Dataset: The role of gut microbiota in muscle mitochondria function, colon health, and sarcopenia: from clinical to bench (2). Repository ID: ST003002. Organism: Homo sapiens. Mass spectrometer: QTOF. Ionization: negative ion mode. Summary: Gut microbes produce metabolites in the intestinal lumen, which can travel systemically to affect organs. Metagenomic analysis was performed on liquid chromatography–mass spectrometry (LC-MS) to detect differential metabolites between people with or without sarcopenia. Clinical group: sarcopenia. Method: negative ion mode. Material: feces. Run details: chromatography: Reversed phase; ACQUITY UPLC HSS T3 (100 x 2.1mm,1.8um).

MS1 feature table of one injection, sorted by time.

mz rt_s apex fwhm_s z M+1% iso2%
144.031 50 4.6e2 2 - - -
230.113 50 4.4e2 4 - - -
484.164 50 4.3e2 2 - - -
94.030 50 4.1e2 2 - - -
343.121 50 3.0e2 2 - - -
216.089 50 1.7e3 2 - - -
347.108 50 1.5e3 2 - - -
130.051 50 1.4e3 3 - - -
115.003 50 1.3e3 3 - - -
176.057 50 1.2e3 2 - - -
231.099 50 1.0e3 3 - - -
131.035 50 9.4e2 6 - - -
448.113 50 9.1e2 3 - - -
190.071 50 8.4e2 5 - - -
117.019 50 8.2e2 3 - - -
105.019 50 8.1e2 3 - - -
193.036 50 7.8e2 2 - - -
175.026 50 7.8e2 3 - - -
158.082 50 7.6e2 4 - - -
391.134 50 7.5e2 2 - - -
318.129 50 7.1e2 4 - - -
196.029 50 7.0e2 3 - - -
230.067 50 7.0e2 3 - - -
155.002 50 6.8e2 3 - - -
341.105 50 6.3e2 2 - - -
207.051 50 6.3e2 3 - - -
308.099 50 6.3e2 2 - - -
165.040 50 5.9e2 2 - - -
440.176 50 5.7e2 3 - - -
288.117 50 5.5e2 3 - - -
73.030 50 5.5e2 4 - - -
112.041 50 5.4e2 3 - - -
201.124 50 5.3e2 3 - - -
258.109 50 4.3e2 2 - - -
253.091 50 4.0e2 2 - - -
300.119 50 4.0e2 3 - - -
345.141 50 3.6e2 3 - - -
426.160 50 3.6e2 2 - - -
454.155 50 3.6e2 2 - - -
126.056 50 3.5e2 2 - - -
153.023 50 3.2e2 3 - - -
257.115 50 2.8e2 3 - - -
198.077 50 2.7e2 3 - - -
85.030 51 1.7e3 5 - - -
271.082 51 1.4e3 3 - - -
177.040 51 1.3e3 2 - - -
167.021 51 1.2e3 2 - - -
292.103 51 1.2e3 3 - - -
244.090 51 1.1e3 3 - - -
133.014 51 1.1e3 2 - - -
314.135 51 1.1e3 3 - - -
383.119 51 1.0e3 5 - - -
274.096 51 1.0e3 2 - - -
251.077 51 9.9e2 4 - - -
216.052 51 9.3e2 3 - - -
256.093 51 9.2e2 2 - - -
262.091 51 8.8e2 3 - - -
339.093 51 8.7e2 3 - - -
305.087 51 7.9e2 3 - - -
295.102 51 7.7e2 4 - - -
228.097 51 7.6e2 3 - - -
459.168 51 7.5e2 2 - - -
188.093 51 7.3e2 2 - - -
215.058 51 7.3e2 3 - - -
185.022 51 7.1e2 3 - - -
218.067 51 6.9e2 3 - - -
237.060 51 6.9e2 3 - - -
293.087 51 6.7e2 3 - - -
277.093 51 6.6e2 2 - - -
363.140 51 6.0e2 2 - - -
232.083 51 6.0e2 2 - - -
143.036 51 5.9e2 7 - - -
185.093 51 5.8e2 4 - - -
205.035 51 5.7e2 2 - - -
215.033 51 5.4e2 3 - - -
335.145 51 5.3e2 3 - - -
353.108 51 5.3e2 3 - - -
247.091 51 5.3e2 2 - - -
111.009 51 5.1e2 2 - - -
301.069 51 5.1e2 2 - - -
219.051 51 5.0e2 2 - - -
405.115 51 5.0e2 2 - - -
524.166 51 5.0e2 2 - - -
195.034 51 5.0e2 2 - - -
301.103 51 4.8e2 2 - - -
377.084 51 4.7e2 3 - - -
281.088 51 4.6e2 3 - - -
602.228 51 4.6e2 2 - - -
515.160 51 4.6e2 2 - - -
223.045 51 4.4e2 3 - - -
99.009 51 4.4e2 3 - - -
242.113 51 4.3e2 3 - - -
145.014 51 4.3e2 2 - - -
93.035 51 4.2e2 2 - - -
316.114 51 4.1e2 2 - - -
317.145 51 3.9e2 5 - - -
314.096 51 3.9e2 2 - - -
457.155 51 3.8e2 2 - - -
528.190 51 3.4e2 2 - - -
355.089 51 3.4e2 2 - - -
170.046 51 3.2e2 2 - - -
487.163 51 3.1e2 2 - - -
246.098 51 1.6e3 2 - - -
239.059 51 1.6e3 2 - - -
435.126 51 1.5e3 3 - - -
128.072 51 1.4e3 3 - - -
184.072 51 1.4e3 2 - - -
257.069 51 1.4e3 3 - - -
265.056 51 1.4e3 2 - - -
272.078 51 1.4e3 2 - - -
170.997 51 1.3e3 3 - - -
103.040 51 1.2e3 3 - - -
160.062 51 1.2e3 4 - - -
133.051 51 1.1e3 2 - - -
231.051 51 1.1e3 2 - - -
139.007 51 1.0e3 2 - - -
159.031 51 1.0e3 3 - - -
217.033 51 1.0e3 3 - - -
233.067 51 9.6e2 3 - - -
361.125 51 9.0e2 2 - - -
124.992 51 8.1e2 3 - - -
361.073 51 7.5e2 2 - - -
183.016 51 7.1e2 2 - - -
263.078 51 6.5e2 3 - - -
259.084 51 6.5e2 6 - - -
270.072 51 6.3e2 2 - - -
189.041 51 6.3e2 2 - - -
287.078 51 6.2e2 2 - - -
244.130 51 5.6e2 3 - - -
495.182 51 5.2e2 2 - - -
185.056 51 5.0e2 3 - - -
80.966 51 5.0e2 4 - - -
110.025 51 5.0e2 2 - - -
152.986 51 4.8e2 2 - - -
273.073 51 4.8e2 2 - - -
111.046 51 4.8e2 2 - - -
485.151 51 4.7e2 3 - - -
321.083 51 4.6e2 2 - - -
171.031 51 4.3e2 2 - - -
235.081 51 4.3e2 2 - - -
186.041 51 4.1e2 2 - - -
122.976 51 4.0e2 2 - - -
97.030 51 3.9e2 3 - - -
399.150 51 3.5e2 2 - - -
127.051 51 3.4e2 5 - - -
78.960 51 3.3e2 2 - - -
446.143 51 3.1e2 2 - - -
148.043 52 1.7e3 3 - - -
243.062 52 1.2e3 3 - - -
197.068 52 9.7e2 2 - - -
462.145 52 9.3e2 2 - - -
279.039 52 8.0e2 2 - - -
241.071 52 7.1e2 2 - - -
115.040 52 6.2e2 3 - - -
144.066 52 6.1e2 4 - - -
283.078 52 5.1e2 4 - - -
99.045 52 4.4e2 2 - - -
260.023 52 1.1e3 2 - - -
135.031 52 9.8e2 3 - - -
111.020 52 9.4e2 3 - - -
404.102 52 2.8e2 3 - - -
151.026 53 1.2e3 8 - - -
162.940 53 3.7e2 5 - - -
285.108 53 3.3e2 3 - - -
258.083 53 7.9e2 4 - - -
400.094 53 7.4e2 3 - - -
228.036 53 4.7e2 2 - - -
403.068 53 4.1e2 2 - - -
284.063 53 3.7e2 4 - - -
254.997 53 3.6e2 3 - - -
501.025 54 1.7e3 2 1 46 -
157.036 54 1.6e3 3 - - -
318.992 54 1.6e3 2 - - -
485.048 54 1.3e3 2 - - -
301.026 54 1.1e3 2 - - -
397.008 54 1.1e3 3 1 41 -
320.991 54 9.8e2 2 - - -
304.000 54 9.1e2 3 - - -
517.003 54 8.5e2 2 - - -
334.970 54 8.3e2 2 - - -
274.060 54 7.3e2 3 - - -
331.969 54 5.1e2 4 - - -
283.026 54 4.9e2 3 - - -
303.024 54 4.8e2 2 - - -
290.055 54 4.8e2 4 - - -
220.995 54 4.6e2 2 - - -
302.027 54 4.5e2 2 - - -
322.079 54 3.6e2 3 - - -
338.056 54 3.6e2 3 - - -
456.993 54 3.3e2 2 - - -
441.015 54 3.1e2 2 - - -
206.975 54 1.7e3 5 - - -
192.958 54 1.1e3 5 - - -
178.978 54 9.9e2 3 - - -
364.963 54 8.9e2 3 - - -
321.967 54 7.7e2 2 - - -
377.965 54 7.7e2 2 - - -
503.999 54 6.5e2 2 - - -
179.955 54 6.3e2 4 - - -
306.033 54 4.0e2 4 - - -
181.953 54 3.9e2 2 - - -
194.956 54 3.5e2 3 - - -
955.968 54 3.4e2 6 - - -
222.952 55 7.4e2 4 - - -
267.942 55 5.0e2 5 - - -
299.004 55 4.3e2 2 - - -
247.013 55 4.0e2 2 - - -
178.951 55 5.9e2 5 - - -
406.046 55 4.0e2 2 - - -
232.975 55 3.9e2 10 - - -
409.021 55 3.8e2 3 - - -
264.035 55 3.1e2 2 - - -
291.989 56 9.5e2 8 - - -
225.931 56 6.7e2 5 - - -
119.947 56 4.7e2 4 - - -
221.025 56 3.8e2 5 - - -
195.933 56 3.7e2 3 - - -
147.946 56 2.9e2 8 - - -
130.943 56 6.4e2 12 - - -
267.073 56 3.9e2 8 - - -
179.015 56 3.7e2 2 - - -
121.923 56 3.7e2 4 - - -
260.078 56 3.3e2 5 - - -
122.025 57 1.1e3 5 - - -
78.035 57 9.4e2 5 - - -
165.913 57 7.7e2 7 - - -
243.899 57 3.7e2 4 - - -
184.886 57 3.6e2 4 - - -
167.909 57 3.2e2 5 - - -
267.010 57 2.8e2 3 - - -
239.023 57 1.5e3 4 - - -
194.928 57 5.9e2 7 - - -
160.062 57 3.3e2 2 - - -
209.949 58 7.3e2 3 - - -
141.868 58 1.7e3 5 - - -
143.865 58 1.2e3 5 - - -
144.066 59 3.6e2 3 - - -
177.040 59 3.5e2 7 - - -
221.067 59 3.2e2 4 - - -
174.078 59 3.4e2 7 - - -
115.004 60 8.4e2 6 - - -
432.209 60 6.6e2 4 - - -
115.040 60 3.3e2 6 - - -
82.954 60 2.9e2 5 - - -
117.020 60 3.5e2 4 - - -
133.014 60 3.2e2 4 - - -
81.035 60 2.9e2 2 - - -
244.043 61 1.5e3 5 - - -
87.009 61 1.2e3 7 - - -
332.019 61 8.9e2 4 - - -
95.062 61 7.6e2 3 - - -
284.936 61 4.2e2 3 - - -
307.974 61 4.1e2 4 - - -
294.990 61 3.5e2 3 - - -
97.030 61 3.2e2 3 - - -
341.121 61 1.2e3 3 - - -
279.015 61 7.2e2 5 - - -
301.973 61 6.6e2 5 - - -
260.018 61 5.3e2 5 - - -
357.093 61 5.1e2 3 - - -
186.077 61 4.5e2 13 - - -
408.026 61 3.5e2 2 - - -
241.069 62 1.1e3 5 - - -
217.025 62 9.8e2 4 - - -
83.051 62 9.3e2 5 - - -
372.051 62 9.1e2 3 - - -
317.055 62 7.6e2 4 - - -
290.009 62 4.2e2 4 - - -
417.106 62 4.0e2 2 - - -
309.945 62 3.7e2 3 - - -
257.039 62 3.5e2 3 - - -
343.940 62 3.0e2 2 - - -
87.045 63 4.2e2 4 - - -
552.226 64 4.5e2 3 - - -
187.861 64 3.9e2 3 - - -
287.925 64 3.3e2 4 - - -
258.182 65 6.3e2 5 - - -
103.920 65 4.1e2 11 - - -
384.934 65 3.4e2 18 - - -
203.104 65 1.7e3 3 - - -
255.822 65 1.6e3 3 - - -
319.908 65 1.3e3 4 - - -
321.904 65 1.2e3 5 - - -
323.900 65 6.1e2 4 - - -
259.816 65 5.6e2 2 - - -
164.836 66 1.7e3 2 - - -
257.819 66 1.7e3 3 - - -
143.865 66 1.5e3 4 - - -
125.874 66 1.5e3 4 - - -
127.871 66 1.1e3 4 - - -
209.948 66 6.9e2 3 - - -
177.845 66 4.0e2 3 - - -
225.928 66 3.7e2 3 - - -
393.893 66 3.3e2 10 - - -
230.114 66 1.5e3 4 - - -
176.837 66 7.9e2 2 - - -
267.146 66 7.1e2 5 - - -
378.917 66 3.8e2 19 - - -
122.894 66 3.7e2 10 - - -
1036.993 67 2.8e2 4 - - -
244.130 67 1.3e3 3 - - -
197.068 67 1.1e3 2 - - -
258.146 67 1.0e3 2 - - -
435.127 67 9.3e2 3 - - -
314.135 67 6.8e2 3 - - -
256.093 67 5.6e2 2 - - -
267.047 67 5.4e2 2 - - -
243.097 67 4.9e2 2 - - -
497.116 67 4.5e2 2 - - -
244.091 67 4.3e2 4 - - -
290.088 67 4.2e2 2 - - -
370.099 67 4.1e2 2 - - -
100.041 67 3.6e2 2 - - -
128.036 68 1.4e3 3 - - -
134.047 68 1.4e3 2 - - -
144.066 68 1.4e3 2 - - -
87.010 68 1.1e3 3 - - -
82.954 68 1.1e3 3 - - -
304.151 68 1.1e3 2 - - -
239.059 68 9.1e2 2 - - -
228.098 68 9.1e2 2 - - -
368.083 68 8.4e2 2 - - -
359.075 68 8.1e2 3 - - -
92.026 68 8.0e2 2 - - -
336.105 68 7.8e2 3 - - -
270.072 68 7.2e2 2 - - -
262.088 68 6.4e2 3 - - -
361.126 68 6.4e2 2 - - -
459.145 68 5.9e2 2 - - -
177.040 68 5.8e2 2 - - -
133.051 68 5.7e2 2 - - -
235.075 68 5.7e2 4 - - -
305.087 68 5.3e2 6 - - -
419.129 68 5.2e2 4 - - -
187.071 68 5.0e2 3 - - -
373.170 68 5.0e2 2 - - -
215.104 68 4.7e2 3 - - -
359.125 68 4.7e2 2 - - -
289.140 68 4.7e2 2 - - -
246.098 68 4.4e2 6 - - -
199.063 68 4.3e2 4 - - -
272.078 68 4.1e2 5 - - -
332.145 68 4.0e2 2 - - -
203.075 68 3.9e2 2 - - -
231.052 68 3.8e2 3 - - -
257.069 68 3.7e2 4 - - -
309.085 68 3.4e2 3 - - -
163.040 68 7.4e2 2 - - -
292.103 68 5.2e2 2 - - -
170.046 68 5.0e2 2 - - -
133.015 68 4.6e2 7 - - -
203.056 68 4.3e2 5 - - -
230.067 68 3.9e2 10 - - -
142.051 68 3.6e2 6 - - -
172.062 68 3.0e2 6 - - -
108.021 69 1.4e3 3 - - -
260.023 69 8.0e2 3 - - -
163.061 69 4.9e2 10 - - -
346.161 69 4.2e2 4 - - -
169.018 69 1.7e3 4 - - -
281.036 69 1.1e3 3 - - -
403.135 70 1.2e3 3 - - -
241.070 70 5.2e2 4 - - -
116.018 70 3.3e2 2 - - -
321.904 70 1.4e3 7 - - -
334.028 70 6.0e2 2 - - -
323.901 70 5.9e2 2 - - -
332.020 70 5.1e2 5 - - -
205.067 70 4.9e2 5 - - -
115.040 70 4.4e2 6 - - -
330.003 70 3.4e2 5 - - -
313.162 70 3.0e2 2 - - -
174.077 71 9.8e2 6 - - -
201.088 71 7.8e2 4 - - -
200.056 71 7.4e2 6 - - -
408.027 71 6.8e2 4 - - -
350.101 71 4.7e2 2 - - -
309.944 71 4.2e2 4 - - -
111.046 71 3.7e2 2 - - -
328.116 71 3.0e2 3 - - -
81.035 71 1.4e3 4 - - -
85.066 71 1.2e3 4 - - -
173.045 71 1.2e3 6 - - -
259.129 71 1.0e3 7 - - -
517.158 71 8.0e2 2 - - -
124.041 71 8.0e2 3 - - -
357.094 71 6.4e2 3 - - -
173.082 71 6.0e2 2 - - -
274.140 71 5.4e2 6 - - -
548.102 71 3.4e2 2 - - -
95.051 72 1.4e3 4 - - -
244.044 72 1.2e3 4 - - -
319.139 72 9.4e2 3 - - -
379.048 72 5.9e2 2 - - -
141.056 72 5.9e2 4 - - -
433.067 72 5.8e2 3 - - -
317.123 72 5.1e2 3 - - -
219.079 72 5.1e2 5 - - -
420.080 72 4.3e2 3 - - -
229.072 72 4.1e2 5 - - -
